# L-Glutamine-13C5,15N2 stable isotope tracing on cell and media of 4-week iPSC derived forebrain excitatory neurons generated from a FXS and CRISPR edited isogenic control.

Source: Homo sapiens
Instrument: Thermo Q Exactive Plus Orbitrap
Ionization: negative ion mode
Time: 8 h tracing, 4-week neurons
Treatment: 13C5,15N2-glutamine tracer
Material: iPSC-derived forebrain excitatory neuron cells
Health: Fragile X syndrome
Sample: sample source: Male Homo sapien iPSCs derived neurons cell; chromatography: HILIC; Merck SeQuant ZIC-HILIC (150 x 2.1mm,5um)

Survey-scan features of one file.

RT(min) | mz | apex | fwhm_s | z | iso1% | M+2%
9.29 | 239.017 | 3.0e6 | 10 | 1 | 6 | 9
9.38 | 307.152 | 2.7e6 | 10 | 1 | 13 | -
9.50 | 193.035 | 2.2e6 | 22 | - | - | -
9.55 | 94.979 | 7.3e6 | 16 | - | - | -
9.55 | 133.013 | 1.1e6 | 26 | 1 | 7 | 4
9.58 | 179.055 | 7.1e6 | 13 | 1 | 7 | 1
9.60 | 132.056 | 9.2e5 | 33 | - | - | -
9.82 | 172.957 | 2.3e6 | 111 | - | - | -
9.84 | 94.979 | 7.2e6 | 12 | - | - | -
9.84 | 281.108 | 1.2e6 | 27 | 1 | 13 | 4
9.94 | 335.158 | 2.9e6 | 13 | 1 | 15 | -
9.94 | 469.205 | 1.6e6 | 13 | 1 | 19 | 4
9.99 | 89.023 | 1.8e6 | 49 | - | - | -
9.99 | 187.108 | 8.9e5 | 13 | 1 | 8 | -
10.01 | 307.152 | 4.8e6 | 12 | 1 | 12 | 2
10.06 | 145.097 | 1.4e6 | 16 | 1 | 8 | -
10.13 | 94.979 | 6.8e6 | 10 | - | - | -
10.23 | 199.969 | 2.0e6 | 12 | 1 | 4 | 9
10.25 | 440.133 | 1.4e6 | 12 | 1 | 17 | 3
10.30 | 107.035 | 9.3e5 | 10 | - | - | -
10.32 | 94.979 | 7.0e6 | 4 | - | - | -
10.37 | 94.979 | 7.3e6 | 10 | - | - | -
10.49 | 94.979 | 6.8e6 | 6 | - | - | -
10.54 | 106.040 | 1.4e6 | 7 | 1 | 6 | -
10.56 | 288.950 | 2.0e6 | 10 | - | - | -
10.56 | 313.004 | 1.6e6 | 17 | 1 | 6 | 2
10.56 | 210.972 | 1.1e6 | 12 | - | - | -
10.66 | 88.987 | 5.2e6 | 6 | - | - | -
10.66 | 96.959 | 3.0e6 | 4 | - | - | -
10.69 | 165.040 | 1.8e6 | 25 | 1 | 6 | -
10.71 | 209.030 | 9.8e5 | 23 | 1 | 7 | -
10.76 | 138.970 | 2.0e6 | 14 | - | - | -
10.78 | 96.959 | 4.6e7 | 9 | 1 | 0 | 4
10.78 | 194.927 | 1.1e7 | 10 | 1 | 0 | 9
10.78 | 216.909 | 1.9e6 | 13 | - | - | -
10.78 | 106.040 | 1.5e6 | 12 | 1 | 5 | -
10.81 | 174.937 | 2.1e6 | 10 | - | - | -
10.88 | 252.915 | 9.0e5 | 4 | - | - | -
10.88 | 191.019 | 8.8e5 | 7 | 1 | 7 | -
10.95 | 94.979 | 6.5e6 | 12 | - | - | -
10.95 | 114.055 | 1.1e6 | 22 | - | - | -
10.98 | 307.152 | 3.1e6 | 17 | 1 | 13 | 2
11.17 | 94.979 | 6.1e6 | 6 | - | - | -
11.29 | 114.055 | 1.1e6 | 38 | - | - | -
11.31 | 94.979 | 6.7e6 | 9 | - | - | -
11.31 | 116.071 | 1.4e6 | 19 | - | - | -
11.34 | 106.040 | 1.2e6 | 10 | 1 | 6 | -
11.56 | 94.979 | 6.2e6 | 10 | - | - | -
11.58 | 116.071 | 1.3e6 | 10 | - | - | -
11.90 | 94.979 | 6.4e6 | 17 | - | - | -
11.92 | 114.055 | 1.0e6 | 9 | - | - | -
12.02 | 94.979 | 6.0e6 | 13 | - | - | -
12.40 | 94.979 | 6.7e6 | 12 | - | - | -
12.48 | 106.040 | 1.6e6 | 7 | 1 | 5 | -
12.50 | 116.071 | 1.4e6 | 85 | - | - | -
12.55 | 145.097 | 3.1e7 | 17 | 1 | 7 | -
12.55 | 313.186 | 1.1e6 | 25 | - | - | -
12.62 | 114.055 | 1.2e6 | 39 | - | - | -
12.64 | 116.927 | 2.4e6 | 19 | - | - | -
12.64 | 194.905 | 1.8e6 | 20 | - | - | -
12.67 | 94.979 | 6.8e6 | 14 | - | - | -
12.81 | 94.979 | 6.7e6 | 6 | - | - | -
12.96 | 106.040 | 9.1e5 | 10 | - | - | -
13.03 | 94.979 | 6.2e6 | 9 | - | - | -
13.05 | 369.198 | 2.2e6 | 19 | 1 | 12 | 2
13.05 | 307.151 | 8.8e5 | 26 | - | - | -
13.08 | 173.104 | 1.6e7 | 23 | 1 | 6 | -
13.10 | 131.081 | 3.4e6 | 22 | 1 | 6 | -
13.13 | 195.086 | 1.0e6 | 32 | 1 | 7 | -
13.17 | 114.055 | 1.4e6 | 36 | - | - | -
13.17 | 116.070 | 1.2e6 | 6 | - | - | -
13.27 | 101.023 | 1.7e6 | 42 | - | - | -
13.32 | 172.957 | 2.3e6 | 271 | - | - | -
13.34 | 94.979 | 6.2e6 | 10 | - | - | -
13.41 | 106.040 | 1.8e6 | 7 | 1 | 6 | -
13.61 | 94.979 | 6.0e6 | 32 | - | - | -
13.70 | 114.055 | 9.7e5 | 6 | - | - | -
13.78 | 89.023 | 1.6e6 | 39 | - | - | -
13.83 | 106.040 | 2.6e6 | 7 | 1 | 5 | 2
13.83 | 107.035 | 1.2e6 | 7 | 1 | 4 | -
13.87 | 114.055 | 1.1e6 | 13 | - | - | -
14.07 | 94.979 | 5.6e6 | 19 | - | - | -
14.07 | 114.055 | 1.2e6 | 10 | - | - | -
14.24 | 114.055 | 1.1e6 | 26 | - | - | -
14.31 | 89.023 | 1.5e6 | 15 | - | - | -
14.50 | 94.979 | 5.4e6 | 7 | - | - | -
14.60 | 101.023 | 1.6e6 | 76 | - | - | -
14.60 | 116.070 | 1.1e6 | 19 | - | - | -
14.65 | 114.055 | 1.0e6 | 15 | - | - | -
14.67 | 116.070 | 1.1e6 | 38 | - | - | -
14.75 | 107.035 | 2.3e6 | 13 | 1 | 5 | -
14.75 | 91.029 | 8.9e5 | 16 | - | - | -
14.94 | 106.040 | 7.2e6 | 6 | 1 | 6 | -
14.94 | 109.039 | 2.7e6 | 25 | 1 | 6 | -
14.94 | 132.056 | 1.9e6 | 6 | - | - | -
14.94 | 145.051 | 1.6e6 | 6 | - | - | -
14.94 | 148.051 | 1.1e6 | 6 | 1 | 9 | -
14.94 | 131.035 | 9.7e5 | 6 | - | - | -
14.94 | 163.062 | 8.9e5 | 6 | - | - | -
15.13 | 94.979 | 5.2e6 | 17 | - | - | -
